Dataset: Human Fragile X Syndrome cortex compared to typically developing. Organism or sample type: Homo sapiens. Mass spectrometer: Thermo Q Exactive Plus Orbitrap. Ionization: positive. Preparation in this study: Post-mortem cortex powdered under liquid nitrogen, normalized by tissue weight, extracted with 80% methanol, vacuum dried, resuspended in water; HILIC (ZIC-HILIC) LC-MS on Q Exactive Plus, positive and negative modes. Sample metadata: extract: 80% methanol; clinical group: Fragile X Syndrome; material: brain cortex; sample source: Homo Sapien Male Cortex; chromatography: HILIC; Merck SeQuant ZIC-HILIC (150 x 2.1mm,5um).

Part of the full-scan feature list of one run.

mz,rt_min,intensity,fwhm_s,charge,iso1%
280.103,8.97,1.6e5,20,-,-
211.056,8.97,1.4e5,23,-,-
214.011,8.97,1.4e5,16,-,-
97.076,8.97,1.4e5,63,-,-
138.055,8.97,1.1e5,36,-,-
218.150,9.00,4.7e5,23,-,-
70.066,9.00,3.9e5,21,-,-
114.055,9.00,3.7e5,17,-,-
305.182,9.00,2.8e5,20,-,-
276.166,9.00,2.3e5,29,-,-
111.056,9.00,2.3e5,20,-,-
705.938,9.00,1.9e5,11,-,-
220.019,9.00,1.9e5,17,-,-
214.059,9.00,1.7e5,26,-,-
133.097,9.00,1.6e5,11,-,-
711.791,9.00,1.5e5,11,-,-
130.098,9.00,1.5e5,14,-,-
219.098,9.02,4.3e5,20,-,-
766.775,9.02,4.3e5,13,-,-
452.217,9.02,3.0e5,24,-,-
179.129,9.02,2.7e5,13,-,-
111.069,9.02,2.4e5,18,-,-
249.054,9.02,2.1e5,21,-,-
141.066,9.02,2.1e5,14,-,-
664.740,9.02,1.6e5,40,-,-
177.100,9.02,1.6e5,21,-,-
221.113,9.02,1.5e5,7,-,-
219.134,9.02,1.3e5,6,-,-
286.123,9.02,8.1e4,14,-,-
242.126,9.04,5.4e5,14,-,-
711.863,9.04,3.2e5,6,-,-
263.111,9.04,2.3e5,19,-,-
336.140,9.04,1.8e5,23,-,-
110.068,9.04,1.5e5,16,-,-
180.113,9.04,1.2e5,14,-,-
830.673,9.07,2.0e5,14,-,-
136.062,9.07,2.0e5,125,-,-
241.119,9.07,1.6e5,13,-,-
160.073,9.07,1.5e5,13,-,-
172.116,9.07,1.0e5,32,-,-
712.078,9.09,3.1e5,26,-,-
158.081,9.09,2.7e5,18,-,-
337.079,9.09,1.7e5,17,-,-
358.122,9.09,1.5e5,21,-,-
81.045,9.09,1.4e5,16,-,-
173.021,9.12,4.2e5,23,-,-
664.539,9.12,2.4e5,23,-,-
706.225,9.12,2.1e5,35,-,-
144.066,9.12,1.8e5,24,-,-
450.018,9.12,1.2e5,6,-,-
188.055,9.14,2.3e5,19,-,-
664.674,9.14,2.3e5,17,-,-
830.422,9.14,1.7e5,7,3,102
830.339,9.14,1.6e5,19,-,-
328.125,9.14,1.1e5,14,-,-
303.067,9.14,1.1e5,9,-,-
213.160,9.14,1.0e5,59,-,-
187.001,9.14,9.7e4,19,-,-
97.992,9.14,8.9e4,41,-,-
249.108,9.16,2.5e5,21,-,-
289.052,9.16,1.7e5,10,-,-
310.113,9.16,1.2e5,14,-,-
284.053,9.16,1.1e5,11,-,-
101.071,9.16,8.6e4,17,-,-
96.045,9.16,7.3e4,45,-,-
712.150,9.19,4.4e5,10,-,-
712.292,9.19,2.1e5,33,-,-
178.009,9.19,2.1e5,12,-,-
171.100,9.19,8.7e4,43,-,-
323.002,9.19,8.6e4,6,-,-
89.060,9.19,8.3e4,45,-,-
311.034,9.19,8.1e4,6,-,-
275.135,9.21,4.6e5,20,-,-
712.007,9.21,3.4e5,37,-,-
112.051,9.21,2.3e5,20,-,-
305.080,9.21,1.6e5,19,-,-
664.607,9.21,1.4e5,14,-,-
476.161,9.21,1.4e5,10,-,-
456.201,9.21,1.2e5,17,-,-
257.074,9.21,8.5e4,12,-,-
197.041,9.21,8.5e4,12,-,-
594.307,9.21,7.8e4,23,-,-
249.063,9.21,7.8e4,12,-,-
275.053,9.24,3.3e5,16,-,-
198.076,9.24,2.6e5,16,-,-
706.368,9.24,1.4e5,23,-,-
200.201,9.24,1.3e5,156,-,-
204.087,9.24,1.3e5,34,-,-
324.059,9.24,1.1e5,14,-,-
608.089,9.24,9.3e4,9,-,-
309.111,9.24,8.1e4,30,-,-
124.041,9.24,7.7e4,22,-,-
298.052,9.24,7.3e4,15,-,-
89.071,9.24,6.4e4,35,-,-
360.150,9.26,3.4e5,24,-,-
126.103,9.26,2.8e5,19,-,-
100.022,9.26,2.4e5,20,-,-
664.874,9.26,1.6e5,22,-,-
325.113,9.26,1.4e5,23,-,-
233.126,9.26,1.2e5,16,-,-
